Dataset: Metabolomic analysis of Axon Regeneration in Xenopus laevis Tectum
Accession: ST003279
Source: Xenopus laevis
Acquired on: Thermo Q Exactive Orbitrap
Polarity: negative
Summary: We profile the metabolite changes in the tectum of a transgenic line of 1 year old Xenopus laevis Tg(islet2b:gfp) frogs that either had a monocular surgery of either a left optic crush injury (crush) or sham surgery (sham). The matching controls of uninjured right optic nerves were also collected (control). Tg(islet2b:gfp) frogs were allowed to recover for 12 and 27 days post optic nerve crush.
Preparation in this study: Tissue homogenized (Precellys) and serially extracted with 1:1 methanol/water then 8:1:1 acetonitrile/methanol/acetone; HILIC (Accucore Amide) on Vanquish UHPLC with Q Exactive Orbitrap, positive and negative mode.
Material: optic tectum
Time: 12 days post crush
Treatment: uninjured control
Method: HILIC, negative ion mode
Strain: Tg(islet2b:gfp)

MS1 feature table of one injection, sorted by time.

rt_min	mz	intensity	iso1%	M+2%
2.14	111.0189	6.2e3	-	-
2.14	318.0872	6.0e3	-	-
2.14	256.8221	6.0e3	-	-
2.14	131.0352	5.9e3	-	-
2.14	265.8511	5.9e3	-	-
2.14	214.8200	5.8e3	-	-
2.14	253.8269	5.5e3	-	-
2.14	219.0903	5.3e3	-	-
2.14	162.9020	5.0e3	-	-
2.14	182.9880	4.8e3	-	-
2.14	71.5203	4.7e3	-	-
2.14	130.9565	4.7e3	-	-
2.14	264.7644	4.6e3	-	-
2.14	254.7340	4.5e3	-	-
2.14	225.8971	4.3e3	-	-
2.14	174.8642	4.2e3	-	-
2.14	175.9805	4.2e3	-	-
2.14	179.8403	4.1e3	-	-
2.14	789.3952	4.1e3	-	-
2.14	268.7532	4.0e3	-	-
2.14	281.1257	3.8e3	-	-
2.14	112.9714	3.8e3	-	-
2.14	150.0023	3.8e3	-	-
2.14	167.8508	3.5e3	-	-
2.14	135.0748	3.5e3	-	-
2.14	270.7746	3.4e3	-	-
2.14	224.0772	3.4e3	-	-
2.14	498.2800	3.4e3	-	-
2.14	87.7118	3.4e3	-	-
2.14	279.7561	3.3e3	-	-
2.16	144.9909	2.2e4	-	-
2.18	352.0728	4.8e4	13	-
2.18	148.9516	2.7e4	-	-
2.18	84.9894	2.1e4	-	-
2.18	224.9825	1.7e4	-	-
2.18	208.9874	8.4e3	-	-
2.18	248.9732	6.7e3	-	-
2.18	180.9887	6.3e3	-	-
2.18	91.0007	6.1e3	-	-
2.23	107.9927	1.6e4	-	-
2.23	163.9849	3.6e3	-	-
2.25	212.9788	6.9e4	-	-
2.25	138.0045	1.2e4	-	-
2.25	180.8989	1.2e4	-	-
2.28	126.9212	1.9e4	-	-
2.30	139.0010	6.3e4	-	-
2.30	68.9944	5.4e4	-	-
2.30	285.7078	5.1e4	-	-
2.30	287.7055	4.5e4	-	-
2.30	252.0142	4.4e4	-	-
2.30	254.0122	4.1e4	-	-
2.30	186.1030	3.3e4	-	-
2.30	190.9278	3.2e4	-	-
2.30	190.9999	3.1e4	6	-
2.30	206.7889	3.0e4	-	-
2.30	248.0401	2.5e4	-	-
2.30	180.8116	2.3e4	-	-
2.30	124.9233	2.2e4	-	-
2.30	208.7861	2.1e4	-	-
2.30	283.7099	2.0e4	-	-
2.30	138.0046	1.8e4	-	-
2.30	289.7029	1.8e4	-	-
2.30	237.7649	1.6e4	-	-
2.30	170.0231	1.4e4	-	-
2.30	172.0910	1.2e4	-	-
2.30	197.0424	1.2e4	-	-
2.30	182.8099	1.1e4	-	-
2.30	158.8458	1.0e4	-	-
2.30	222.8296	1.0e4	-	-
2.30	231.9315	8.2e3	-	-
2.30	288.0882	6.1e3	-	-
2.30	329.6576	3.6e3	-	-
2.30	177.8440	3.5e3	-	-
2.32	82.9529	6.4e4	-	-
2.32	68.9944	4.1e4	-	-
2.32	107.9927	3.3e4	-	-
2.32	204.7911	2.8e4	-	-
2.32	180.8129	2.1e4	-	-
2.32	93.0067	1.7e4	-	-
2.32	80.9156	1.6e4	-	-
2.32	155.8733	1.6e4	-	-
2.32	78.9176	1.5e4	-	-
2.32	105.9593	1.5e4	-	-
2.32	137.0082	1.2e4	-	-
2.32	180.8989	1.1e4	-	-
2.32	224.8266	1.0e4	-	-
2.33	134.8650	5.4e4	-	-
2.33	189.8575	4.1e4	-	-
2.33	102.9556	7.9e3	-	-
2.35	164.8353	5.4e4	4	-
2.35	251.7868	3.6e3	-	-
2.37	134.0462	4.6e4	-	-
2.37	128.9586	3.5e4	-	-
2.37	248.9605	1.7e4	-	-
2.37	203.7986	1.6e4	-	-
2.37	129.9748	1.1e4	-	-
2.37	196.9465	8.6e3	-	-
2.37	316.9480	7.8e3	-	-
2.37	332.9223	4.9e3	-	-
2.37	384.9358	3.3e3	-	-
2.38	194.9881	1.7e4	-	-
2.40	352.0728	3.0e4	-	-
2.40	148.9516	1.9e4	-	-
2.40	224.9825	1.4e4	-	-
2.40	221.8003	5.1e3	-	-
2.40	248.9732	4.2e3	-	-
2.42	189.8575	3.7e4	-	-
2.42	172.0831	9.2e3	-	-
2.42	222.8110	3.4e3	-	-
2.44	113.9878	6.9e4	-	-
2.44	144.9909	2.3e4	-	-
2.44	172.0832	1.2e4	-	-
2.47	135.0302	5.5e4	-	-
2.47	105.9592	1.3e4	-	-
2.49	68.9944	6.2e4	-	-
2.49	84.9499	3.7e4	-	-
2.49	138.0046	1.7e4	-	-
2.49	287.0781	1.4e4	-	-
2.49	78.9176	1.3e4	-	-
2.49	298.9432	1.2e4	-	-
2.49	220.8140	9.5e3	-	-
2.49	121.0033	5.1e3	-	-
2.51	200.1188	7.1e4	13	-
2.51	257.8193	7.0e4	-	-
2.51	82.9706	6.3e4	-	-
2.51	328.1281	6.3e4	-	-
2.51	139.0010	5.9e4	-	-
2.51	189.8575	5.5e4	-	-
2.51	205.8392	5.2e4	-	-
2.51	207.8363	4.9e4	-	-
2.51	300.0968	4.8e4	10	-
2.51	252.0143	4.4e4	-	-
2.51	314.1125	3.9e4	-	-
2.51	135.9700	3.8e4	-	-
2.51	173.0844	3.8e4	15	-
2.51	386.0749	3.5e4	14	-
2.51	180.8990	3.4e4	-	-
2.51	107.9927	3.4e4	-	-
2.51	206.7890	3.2e4	-	-
2.51	137.0082	3.0e4	-	-
2.51	172.0835	2.8e4	-	-
2.51	170.8701	2.7e4	-	-
2.51	144.9909	2.7e4	-	-
2.51	126.9213	2.1e4	-	-
2.51	124.9233	2.1e4	-	-
2.51	194.9881	2.0e4	-	-
2.51	345.1835	2.0e4	-	-
2.51	231.9315	1.9e4	-	-
2.51	260.1406	1.8e4	11	-
2.51	170.0231	1.8e4	-	-
2.51	136.8609	1.8e4	-	-
2.51	172.8671	1.7e4	-	-
2.51	246.1247	1.6e4	-	-
2.51	209.8333	1.6e4	-	-
2.51	80.9156	1.6e4	-	-
2.51	146.9377	1.5e4	-	-
2.51	594.3225	1.4e4	-	-
2.51	189.9310	1.4e4	-	-
2.51	129.9747	1.3e4	-	-
2.51	118.0036	1.3e4	-	-
2.51	316.9480	1.3e4	-	-
2.51	277.1307	1.3e4	-	-
2.51	196.9465	1.2e4	-	-
2.51	218.8169	1.2e4	-	-
2.51	166.8324	1.2e4	-	-
2.51	156.0558	1.2e4	-	-
2.51	215.1380	1.1e4	-	-
2.51	190.0036	1.1e4	-	-
2.51	250.1117	1.0e4	-	-
2.51	235.9260	9.9e3	-	-
2.51	197.8026	9.4e3	-	-
2.51	114.0163	9.1e3	-	-
2.51	118.0134	9.1e3	-	-
2.51	197.0424	8.9e3	-	-
2.51	263.1152	8.7e3	-	-
2.51	138.8591	8.1e3	-	-
2.51	102.9556	7.8e3	-	-
2.51	135.0037	7.7e3	-	-
2.51	136.9088	7.5e3	-	-
2.51	155.9696	6.9e3	-	-
2.51	188.9326	6.8e3	-	-
2.51	259.0500	6.4e3	-	-
2.51	172.0202	6.3e3	-	-
2.51	215.8682	5.9e3	-	-
2.51	270.0654	5.8e3	-	-
2.51	146.9650	5.7e3	-	-
2.51	219.0904	5.6e3	-	-
2.51	197.9628	5.5e3	-	-
2.51	236.0806	5.3e3	-	-
2.51	275.8242	5.2e3	-	-
2.51	181.8368	5.0e3	-	-
2.51	459.1767	5.0e3	-	-
2.51	135.0190	5.0e3	-	-
2.51	115.0025	4.8e3	-	-
2.51	199.7995	4.8e3	-	-
2.51	258.9159	4.8e3	-	-
2.51	131.0352	4.7e3	-	-
2.51	89.0231	4.5e3	-	-
2.51	438.2435	4.2e3	-	-
2.51	135.0748	4.1e3	-	-
2.51	249.9421	4.1e3	-	-
2.51	117.0195	3.6e3	-	-
2.51	170.9434	3.5e3	-	-
2.51	203.8439	3.5e3	-	-
2.51	175.9804	3.5e3	-	-
2.51	303.7667	3.4e3	-	-
2.51	75.0075	3.4e3	-	-
2.51	427.1077	3.3e3	-	-
2.54	105.0182	5.6e3	-	-
2.56	138.0046	1.2e4	-	-
2.56	218.1029	6.7e3	-	-
2.56	90.9939	3.9e3	-	-
2.58	255.8222	6.9e4	-	-
2.58	132.8669	5.2e4	-	-
2.58	391.1893	3.9e4	21	-
2.58	198.8079	3.1e4	-	-
2.58	381.1604	3.1e4	22	34
2.58	171.0071	2.8e4	-	-
2.58	206.0124	1.9e4	-	-
2.58	194.9881	1.7e4	-	-
2.58	232.1090	1.6e4	-	-
2.58	294.9824	1.3e4	-	-
2.58	287.0782	1.2e4	-	-
2.58	298.0965	9.1e3	-	-
2.58	329.1314	9.0e3	-	-
2.58	153.9913	8.6e3	-	-
2.58	222.0801	8.1e3	-	-
2.58	236.0959	7.9e3	-	-
2.58	249.0993	7.6e3	-	-
2.58	231.0709	7.1e3	-	-
2.58	110.9989	6.5e3	-	-
2.58	284.0810	5.3e3	-	-
2.58	318.0873	4.8e3	-	-
2.58	264.1356	4.1e3	-	-
2.58	188.8970	3.9e3	-	-
2.58	315.1160	3.9e3	-	-
2.58	378.9454	3.7e3	-	-
2.58	346.1869	3.6e3	-	-
2.58	126.9039	3.6e3	-	-
2.58	179.8398	3.4e3	-	-
2.58	423.2075	3.3e3	-	-
2.59	421.2270	6.6e4	20	-
2.59	148.0065	6.4e4	-	-
2.59	187.8604	5.2e4	-	-
2.59	128.9586	4.3e4	-	-
2.59	164.0040	3.0e4	-	-
2.59	180.8990	2.8e4	-	-
2.59	259.8164	2.7e4	-	-
2.59	248.9605	2.5e4	-	-
2.59	146.9377	2.1e4	-	-
2.59	158.8459	2.1e4	-	-
2.59	173.0042	1.5e4	-	-
2.59	156.0559	1.3e4	-	-
2.59	190.0538	9.9e3	-	-
2.59	325.1846	9.9e3	24	-
2.59	161.8416	9.0e3	-	-
2.59	321.1030	9.0e3	-	-
2.59	203.0182	8.7e3	-	-
2.59	311.1689	8.3e3	-	-
2.59	146.9650	7.2e3	-	-
2.59	265.1481	6.4e3	-	-
2.59	164.8991	6.3e3	-	-
2.59	179.9021	6.2e3	-	-
2.59	245.9474	6.0e3	-	-
2.59	136.0273	5.5e3	-	-
2.59	198.0264	5.4e3	-	-
2.59	254.0802	5.1e3	-	-
2.59	167.9310	5.1e3	-	-
2.59	258.8190	4.4e3	-	-
2.59	332.0967	4.3e3	-	-
2.59	249.0242	4.2e3	-	-
2.59	112.9965	4.0e3	-	-
2.59	297.1531	3.8e3	-	-
2.61	362.9700	4.6e3	-	-
2.63	352.0729	4.7e4	15	-
2.63	148.9516	2.8e4	-	-
2.63	224.9825	2.2e4	-	-
2.63	194.9881	1.8e4	-	-
2.63	208.9875	1.1e4	-	-
2.63	248.9733	6.2e3	-	-
2.70	84.9894	2.0e4	-	-
2.70	163.9849	4.2e3	-	-
2.72	107.9927	5.1e4	-	-
2.72	132.8668	4.2e4	-	-
2.72	190.9279	3.7e4	-	-
2.72	128.9586	3.0e4	-	-
2.72	164.8353	2.8e4	-	-
2.72	137.0082	2.1e4	-	-
2.77	165.0004	6.0e4	-	-
2.77	134.0461	1.1e4	-	-
2.77	195.8043	4.0e3	-	-
2.79	186.1031	5.9e4	-	-
2.79	68.9944	5.7e4	-	-
2.79	172.0831	1.5e4	-	-
2.79	164.0040	1.5e4	-	-
2.82	128.9585	4.4e4	-	-
2.82	137.0082	3.8e4	-	-
2.82	248.9606	2.2e4	-	-
2.82	129.9748	2.0e4	-	-
2.82	102.9555	6.4e3	-	-
2.82	112.9720	4.5e3	-	-
2.82	423.2230	3.7e3	-	-
2.84	82.9706	6.5e4	-	-
2.84	421.2271	5.9e4	-	-
2.84	148.0065	5.9e4	5	-
2.84	171.0073	5.2e4	6	36
2.84	180.9725	3.3e4	-	-
2.84	134.0462	3.2e4	-	-
2.84	218.1031	3.1e4	10	-
2.84	259.8165	2.7e4	-	-
2.84	254.0123	2.4e4	9	-
2.84	252.0143	2.1e4	-	-
2.84	176.8167	1.7e4	-	-
2.84	254.0802	1.4e4	-	-
2.84	105.9593	1.3e4	-	-
2.84	325.1846	1.1e4	27	-
2.84	118.0035	1.1e4	-	-
2.84	382.1638	1.1e4	-	-
2.84	105.0181	9.5e3	-	-
2.84	124.9233	9.2e3	-	-
2.84	231.0709	8.8e3	-	-
2.84	378.9454	8.6e3	-	-
2.84	311.1690	8.1e3	-	-
2.84	302.0651	7.4e3	-	-
2.84	78.9176	7.2e3	-	-
2.84	198.0265	6.6e3	-	-
2.84	380.9425	6.4e3	-	-
2.84	218.9924	5.8e3	-	-
2.84	327.0240	5.4e3	-	-
2.84	157.8623	5.3e3	-	-
2.84	271.0065	5.1e3	-	-
2.84	245.7928	4.9e3	-	-
2.84	256.8222	4.7e3	-	-
2.84	164.8992	4.4e3	-	-
2.84	289.0681	4.1e3	-	-
2.84	172.1090	4.0e3	-	-
2.84	112.9963	3.6e3	-	-
2.84	256.0772	3.4e3	-	-
2.87	68.9944	6.7e4	-	-
2.87	134.8651	5.8e4	-	-
2.87	187.8605	5.4e4	-	-
2.87	136.8621	4.0e4	-	-
2.87	236.0870	3.6e4	-	-
2.87	189.8576	3.5e4	-	-
2.87	135.9700	3.5e4	-	-
2.87	180.8991	3.5e4	-	-
2.87	209.8335	2.5e4	-	-
2.87	170.8702	2.4e4	-	-
2.87	178.8149	2.3e4	-	-
2.87	146.9378	1.9e4	-	-
2.87	136.8610	1.6e4	-	-
2.87	203.0183	1.0e4	-	-
2.87	177.8441	6.0e3	-	-
2.87	181.8369	5.9e3	-	-
2.87	253.8270	5.5e3	-	-
2.87	209.0614	5.3e3	-	-
2.87	252.1088	5.2e3	-	-
2.87	180.8118	4.9e3	-	-
2.87	119.9460	4.9e3	-	-
2.87	281.0993	4.4e3	-	-
2.87	159.8445	4.4e3	-	-
2.87	300.0315	4.3e3	-	-
2.87	126.9040	4.3e3	-	-
2.87	280.9619	4.2e3	-	-
2.87	297.8694	3.6e3	-	-
2.87	131.9893	3.6e3	-	-
2.87	140.9118	3.5e3	-	-
2.89	239.7603	6.8e4	-	-
2.89	173.0844	5.2e4	12	-
2.89	381.1604	4.0e4	-	-
2.89	391.1893	4.0e4	30	-
2.89	139.0010	3.7e4	-	-
2.89	386.0750	3.2e4	21	-
2.89	144.9909	2.8e4	-	-
2.89	206.0125	2.3e4	-	-
2.89	345.1837	2.3e4	-	-
2.89	191.0000	2.1e4	-	-
2.89	194.9881	2.1e4	-	-
2.89	245.7524	2.0e4	-	-
2.89	168.9886	2.0e4	-	-
2.89	156.0559	1.9e4	-	-
2.89	298.0967	1.7e4	-	-
2.89	246.1248	1.7e4	-	-
2.89	153.9913	1.6e4	-	-
2.89	250.1117	1.4e4	-	-
2.89	594.3228	1.3e4	42	-
2.89	418.0812	1.3e4	-	-
2.89	284.0811	1.1e4	-	-
2.89	236.0959	1.1e4	-	-
2.89	329.1315	1.1e4	-	-
2.89	235.9260	1.1e4	-	-
2.89	222.0801	1.0e4	-	-
2.89	138.0046	1.0e4	-	-
2.89	218.8169	1.0e4	-	-
2.89	110.9989	9.9e3	-	-
2.89	298.9432	9.7e3	-	-
2.89	321.1030	9.6e3	-	-
2.89	270.0655	9.2e3	-	-
2.89	258.9849	8.9e3	-	-
2.89	219.0904	7.3e3	-	-
